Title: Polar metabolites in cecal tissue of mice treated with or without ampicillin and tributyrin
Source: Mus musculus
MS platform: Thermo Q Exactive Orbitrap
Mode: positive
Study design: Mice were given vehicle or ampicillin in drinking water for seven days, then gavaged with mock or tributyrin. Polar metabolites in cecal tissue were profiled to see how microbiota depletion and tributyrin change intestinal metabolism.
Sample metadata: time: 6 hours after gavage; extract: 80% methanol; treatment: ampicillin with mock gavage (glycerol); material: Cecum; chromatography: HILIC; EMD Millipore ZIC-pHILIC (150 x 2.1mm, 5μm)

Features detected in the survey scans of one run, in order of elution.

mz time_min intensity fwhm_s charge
817.649 3.11 8.3e4 13 -
779.540 3.11 7.7e4 36 -
698.510 3.11 7.1e4 22 -
90.091 3.14 8.1e5 146 -
304.300 3.14 1.0e5 29 -
72.961 3.14 1.0e5 7 -
95.060 3.14 9.8e4 61 -
743.541 3.14 3.8e5 60 -
674.511 3.14 1.2e5 54 -
797.527 3.14 9.1e4 25 -
728.521 3.14 8.4e4 22 -
338.342 3.17 2.8e5 56 1
795.571 3.17 1.1e5 45 -
798.537 3.17 1.0e5 36 -
105.074 3.20 1.2e5 31 -
741.526 3.20 3.1e5 70 -
833.587 3.20 2.7e5 54 -
714.604 3.20 2.4e5 27 1
738.506 3.20 2.3e5 56 -
820.620 3.20 9.6e4 58 -
828.682 3.20 7.5e4 11 -
61.040 3.23 3.5e5 31 -
139.098 3.23 1.4e5 72 -
686.573 3.23 2.1e5 25 1
537.259 3.23 7.1e4 27 -
88.112 3.26 2.1e5 49 -
125.062 3.26 8.7e4 83 -
685.577 3.26 7.1e4 5 -
700.527 3.29 4.1e5 61 -
796.524 3.29 1.5e5 34 -
164.082 3.32 1.2e5 76 -
822.599 3.32 7.4e4 33 -
662.571 3.32 7.3e4 54 -
124.052 3.35 3.6e5 74 -
72.962 3.35 1.4e5 13 -
79.041 3.35 7.8e4 62 -
654.331 3.35 3.2e5 110 -
80.049 3.38 1.1e5 98 -
739.510 3.38 1.1e5 45 -
539.277 3.38 9.3e4 23 -
774.541 3.41 3.1e5 63 -
790.535 3.41 1.4e5 29 -
663.452 3.41 7.5e4 22 -
453.343 3.41 7.1e4 13 -
557.287 3.47 1.0e5 27 1
442.205 3.53 7.9e4 24 -
61.040 3.56 3.0e5 36 -
258.116 3.56 9.3e4 16 -
72.962 3.59 1.4e5 14 -
246.152 3.59 8.0e4 18 -
785.649 3.59 9.0e4 7 -
351.017 3.62 1.5e5 16 -
168.096 3.65 1.5e5 140 -
117.102 3.68 7.9e4 237 -
60.056 3.74 8.2e4 15 -
785.650 3.74 8.9e4 11 -
72.962 3.77 1.3e5 9 -
90.055 3.80 4.2e5 51 -
147.076 3.86 1.6e5 58 -
132.077 3.89 7.4e4 58 -
72.963 3.92 1.1e5 9 -
154.069 3.92 1.0e5 89 -
790.536 3.92 7.5e4 7 -
285.076 3.95 4.0e5 18 1
144.982 3.95 3.0e5 69 -
260.132 3.95 1.5e5 18 -
611.540 3.95 8.3e4 35 -
585.524 4.01 8.5e4 31 -
210.087 4.04 7.5e4 85 -
785.650 4.05 9.1e4 42 -
613.518 4.08 7.3e4 25 -
623.503 4.11 3.6e5 36 -
702.564 4.11 2.4e5 47 -
651.534 4.11 2.3e5 44 1
730.595 4.11 1.1e5 31 -
61.040 4.13 2.2e5 36 -
689.558 4.14 2.1e5 56 -
276.139 4.16 2.7e5 20 1
147.076 4.19 1.5e5 29 -
154.050 4.19 1.4e5 33 -
675.543 4.20 3.0e5 51 -
655.564 4.20 7.1e4 31 -
276.196 4.22 2.3e5 103 -
163.133 4.22 2.2e5 87 -
72.963 4.22 1.0e5 29 -
241.155 4.22 8.8e4 98 -
597.487 4.23 3.4e5 35 1
874.543 4.23 1.7e5 35 1
857.516 4.23 1.5e5 31 1
717.589 4.23 7.3e4 51 -
335.022 4.25 1.8e5 18 1
859.532 4.26 4.9e5 35 -
861.546 4.26 2.8e5 31 -
863.562 4.26 2.6e5 38 -
624.506 4.26 2.0e5 33 -
89.071 4.28 1.5e5 47 -
601.519 4.29 8.0e5 35 1
520.509 4.29 1.2e5 105 -
653.549 4.29 9.8e4 44 -
690.562 4.29 8.8e4 42 -
190.053 4.31 1.5e5 13 -
589.519 4.32 8.2e4 24 1
144.982 4.34 5.6e5 29 1
120.065 4.34 1.0e5 31 -
852.558 4.35 8.7e5 33 -
854.572 4.35 4.2e5 33 1
860.536 4.35 2.6e5 36 -
864.568 4.35 1.7e5 36 1
862.550 4.35 1.4e5 29 -
704.522 4.35 9.2e4 24 -
835.532 4.38 5.6e5 35 -
573.487 4.38 1.4e5 38 -
676.547 4.38 1.3e5 45 -
850.543 4.38 9.7e4 29 -
606.449 4.38 8.5e4 40 -
809.517 4.38 7.4e4 29 -
577.373 4.38 7.2e4 36 -
577.519 4.41 7.1e5 38 1
581.437 4.41 1.5e5 38 1
826.543 4.41 7.2e4 20 1
853.562 4.44 4.3e5 35 -
834.528 4.44 1.6e5 35 -
549.487 4.44 1.4e5 36 1
811.532 4.44 1.2e5 34 -
720.574 4.44 1.2e5 42 -
721.585 4.47 3.7e5 45 -
808.512 4.47 8.8e4 31 -
856.580 4.47 8.1e4 33 -
204.105 4.49 1.2e5 16 1
234.149 4.49 9.5e4 22 1
208.154 4.49 8.7e4 36 -
74.071 4.49 7.3e4 25 -
840.573 4.50 5.2e5 36 1
810.528 4.50 2.2e5 33 -
382.143 4.52 5.4e5 22 1
397.179 4.52 2.0e5 20 1
580.433 4.53 4.4e5 36 -
719.570 4.53 3.1e5 44 -
585.270 4.53 1.3e5 29 -
592.470 4.53 9.2e4 25 -
717.556 4.53 7.9e4 40 -
839.561 4.56 4.0e5 36 -
722.588 4.56 1.6e5 42 -
190.144 4.59 4.2e5 83 -
428.374 4.59 1.4e5 22 1
260.132 4.62 1.3e5 20 1
786.527 4.62 2.2e5 22 1
448.342 4.62 1.9e5 20 -
578.418 4.62 1.4e5 29 -
606.553 4.62 1.2e5 29 -
96.044 4.65 9.9e4 13 -
566.454 4.65 1.2e5 25 -
122.027 4.68 1.4e5 20 -
552.402 4.68 6.4e5 23 1
763.531 4.68 1.7e5 20 -
483.170 4.68 1.0e5 13 -
548.406 4.68 7.1e4 13 -
124.087 4.71 3.2e5 22 1
206.139 4.71 2.9e5 16 1
426.358 4.71 2.8e5 20 1
139.112 4.71 1.1e5 20 -
126.022 4.71 1.1e5 14 -
282.137 4.71 8.7e4 14 -
570.357 4.71 2.4e5 13 -
538.422 4.71 1.7e5 13 -
470.131 4.71 1.5e5 22 -
521.159 4.71 1.3e5 9 -
622.395 4.71 9.2e4 15 -
424.342 4.74 1.9e5 16 1
598.431 4.74 8.1e5 16 1
538.386 4.74 7.1e5 14 1
548.371 4.74 5.5e5 13 1
734.270 4.74 1.9e5 16 -
331.205 4.77 4.0e5 11 1
105.110 4.77 9.8e4 125 -
335.212 4.77 9.8e4 11 -
279.170 4.77 7.6e4 11 -
550.387 4.77 5.4e5 16 -
453.344 4.77 3.2e5 11 -
562.327 4.77 2.2e5 9 -
464.282 4.77 1.4e5 7 -
60.045 4.80 4.9e5 384 -
240.102 4.80 3.8e5 9 -
64.016 4.80 3.8e5 25 -
398.326 4.80 2.4e5 11 1
245.186 4.80 1.8e5 11 -
220.100 4.80 1.2e5 9 -
183.113 4.80 8.3e4 7 -
386.326 4.80 8.0e4 9 -
396.311 4.80 7.0e4 7 -
478.329 4.80 7.1e5 9 1
536.371 4.80 3.0e5 12 -
481.348 4.80 2.6e5 11 -
372.311 4.83 5.0e5 7 1
226.180 4.83 4.9e5 9 1
124.052 4.83 3.9e5 9 -
370.295 4.83 3.0e5 7 1
247.167 4.83 1.7e5 9 -
164.082 4.83 1.6e5 9 -
343.295 4.83 1.5e5 9 -
317.189 4.83 1.1e5 9 -
97.040 4.83 1.0e5 9 -
79.041 4.83 8.5e4 9 -
222.080 4.83 7.2e4 9 -
358.295 4.83 7.1e4 9 -
508.340 4.83 7.1e5 11 1
462.297 4.83 6.5e5 9 1
699.225 4.83 5.5e5 5 -
510.392 4.83 5.1e5 11 1
444.369 4.83 5.1e5 9 1
442.352 4.83 3.9e5 7 -
506.325 4.83 3.7e5 7 -
453.181 4.83 2.9e5 11 -
440.337 4.83 2.5e5 9 -
484.281 4.83 2.5e5 12 -
506.360 4.83 2.5e5 14 -
574.278 4.83 2.3e5 7 -
147.076 4.85 7.3e5 9 -
69.045 4.85 6.7e5 7 -
218.085 4.85 5.4e5 9 1
161.092 4.85 3.7e5 7 -
344.279 4.85 2.8e5 7 1
230.175 4.85 2.5e5 7 -
231.170 4.85 2.5e5 11 -
97.076 4.85 2.5e5 7 -
148.097 4.85 2.2e5 11 -
150.058 4.85 2.0e5 7 -
106.065 4.85 1.8e5 7 -
72.964 4.85 1.8e5 12 -
206.085 4.85 1.8e5 9 -
136.039 4.85 1.6e5 7 -
222.092 4.85 1.5e5 7 -
303.174 4.85 1.4e5 7 -
302.196 4.85 1.3e5 25 -
177.066 4.85 1.2e5 9 -
212.164 4.85 1.1e5 9 -
416.337 4.85 1.0e5 9 -
267.134 4.85 9.9e4 9 -
144.066 4.85 8.8e4 11 -
245.096 4.85 8.5e4 9 -
368.280 4.85 8.2e4 9 -
154.086 4.85 7.8e4 11 -
205.097 4.85 7.3e4 9 -
209.081 4.85 7.2e4 11 -
534.295 4.86 7.5e5 7 -
471.281 4.86 7.1e5 12 -
481.400 4.86 6.3e5 11 1
666.433 4.86 5.2e5 7 1
550.278 4.86 4.9e5 9 -
476.277 4.86 3.9e5 7 -
498.288 4.86 3.6e5 9 -
452.313 4.86 2.6e5 11 -
529.294 4.86 1.8e5 9 -
492.346 4.86 1.5e5 9 -
440.249 4.86 1.1e5 9 -
536.335 4.86 1.1e5 7 -
318.300 4.88 2.2e5 11 1
154.050 4.88 1.9e5 9 -
258.243 4.88 1.6e5 9 -
287.055 4.88 1.2e5 7 -
324.137 4.88 1.0e5 9 1
314.232 4.88 1.0e5 9 -
316.248 4.88 9.8e4 7 -
332.331 4.88 8.0e4 9 -
533.325 4.89 8.5e5 12 -
762.528 4.89 6.2e5 13 1
494.361 4.89 6.1e5 14 1
516.298 4.89 3.3e5 13 -
753.447 4.89 3.2e5 9 -
701.559 4.89 1.9e5 22 -
552.330 4.89 1.4e5 7 -
694.464 4.89 1.4e5 5 -
638.402 4.89 1.3e5 11 -
566.454 4.89 1.3e5 11 -
470.287 4.89 1.1e5 11 -
785.401 4.89 1.1e5 7 -
835.531 4.89 8.2e4 14 -
170.092 4.91 5.9e5 13 1
330.264 4.91 2.2e5 40 1
246.134 4.91 1.8e5 12 -
204.069 4.91 1.5e5 14 -
176.128 4.91 1.5e5 22 -
186.058 4.91 7.0e4 11 -
814.556 4.92 6.3e5 14 1
605.550 4.92 2.9e5 18 1
836.613 4.92 2.5e5 73 -
477.139 4.92 2.2e5 13 1
838.630 4.92 2.0e5 71 -
810.528 4.92 1.5e5 13 -
578.522 4.92 1.3e5 7 -
719.540 4.92 1.1e5 44 -
601.519 4.92 1.0e5 35 -
651.534 4.92 9.2e4 9 -
729.590 4.92 9.0e4 11 -
717.525 4.92 8.4e4 40 -
647.509 4.92 7.5e4 7 -
326.125 4.94 3.7e5 7 -
216.159 4.94 3.4e5 13 1
125.071 4.94 3.3e5 18 -
196.076 4.94 3.0e5 13 -
198.149 4.94 2.6e5 13 1
250.129 4.94 1.4e5 13 -
325.129 4.94 7.7e4 7 -
731.606 4.95 3.0e5 35 1
742.537 4.95 2.1e5 68 1
721.585 4.95 1.9e5 11 -
814.687 4.95 1.7e5 35 1
772.620 4.95 1.4e5 55 1
706.538 4.95 1.4e5 68 -
608.464 4.95 1.3e5 24 1
773.588 4.95 1.2e5 53 -
812.670 4.95 1.2e5 35 -
700.527 4.95 9.5e4 69 -
796.584 4.95 9.4e4 49 -
842.582 4.95 8.9e4 11 -
629.549 4.95 8.0e4 13 -
706.588 4.95 8.0e4 20 -
127.050 4.97 4.8e5 11 1
90.055 4.97 4.4e5 13 -
126.055 4.97 1.1e5 15 -
352.161 4.97 1.0e5 13 -
284.295 4.97 9.8e4 20 -
228.269 4.97 8.7e4 47 -
87.055 4.97 8.5e4 20 -
243.098 4.97 8.3e4 13 -
286.310 4.97 7.1e4 14 -
117.054 4.97 7.1e4 13 -
187.096 4.97 7.0e4 16 -
745.556 4.98 2.2e5 73 -
740.522 4.98 1.7e5 53 1
794.605 4.98 1.7e5 73 -
690.506 4.98 1.4e5 40 -
754.572 4.98 1.2e5 68 -
814.630 4.98 1.2e5 73 -
770.566 4.98 1.2e5 75 -
769.593 4.98 1.2e5 55 -
506.350 4.98 1.1e5 7 1
767.577 4.98 1.0e5 64 -
730.573 4.98 9.9e4 38 -
771.608 4.98 8.8e4 68 -
833.588 4.98 8.3e4 70 -
738.506 4.98 7.2e4 35 -
235.119 5.00 6.8e5 13 1
154.097 5.00 1.1e5 15 -
168.102 5.00 1.0e5 16 -
745.593 5.01 2.1e5 73 -
735.572 5.01 1.7e5 79 1
728.558 5.01 1.4e5 73 1
837.617 5.01 1.1e5 75 -
594.485 5.01 1.1e5 18 -
839.634 5.01 8.6e4 69 -
714.506 5.01 8.0e4 33 -
778.573 5.01 7.7e4 55 -
765.525 5.01 7.3e4 51 -
158.098 5.03 7.4e4 16 -
813.619 5.04 2.2e5 75 -
832.584 5.04 1.6e5 75 -
731.542 5.04 1.5e5 57 -
716.522 5.04 1.5e5 75 -
776.557 5.04 1.1e5 73 -
754.537 5.04 9.7e4 73 1
692.522 5.04 7.9e4 37 1
727.546 5.04 7.4e4 66 -
796.619 5.07 9.0e4 57 -
226.119 5.10 1.2e5 17 -
751.546 5.10 1.7e5 75 -
475.326 5.10 1.5e5 11 -
491.299 5.10 1.1e5 9 -
106.086 5.13 2.9e5 17 -
338.342 5.13 1.5e5 148 -
193.108 5.13 7.9e4 24 -
725.531 5.13 1.8e5 75 -
722.511 5.13 1.3e5 68 -
795.608 5.13 8.9e4 53 -
767.541 5.13 8.3e4 75 -
774.541 5.13 8.2e4 73 1
654.332 5.16 2.1e5 71 1
718.573 5.19 7.9e4 49 -
149.082 5.22 2.8e5 22 -
198.087 5.22 8.7e4 20 -
139.050 5.22 8.5e4 15 -
637.305 5.22 1.0e5 64 -
102.055 5.34 1.1e5 26 -
622.307 5.38 1.2e5 26 -
604.296 5.41 1.1e5 26 -
204.123 5.43 1.3e5 60 -
621.303 5.44 3.1e5 27 -
583.324 5.44 2.0e5 33 1
595.349 5.44 1.9e5 24 -
734.270 5.44 9.8e4 31 1
605.309 5.44 9.8e4 29 1
212.059 5.46 1.8e5 27 -
245.138 5.46 1.1e5 18 -
603.292 5.47 3.3e5 27 -
600.322 5.47 1.3e5 26 -
280.175 5.49 7.7e4 16 -
667.297 5.50 7.2e5 35 -
581.309 5.50 4.4e5 26 1
601.335 5.50 1.9e5 29 -
450.270 5.50 1.5e5 13 1
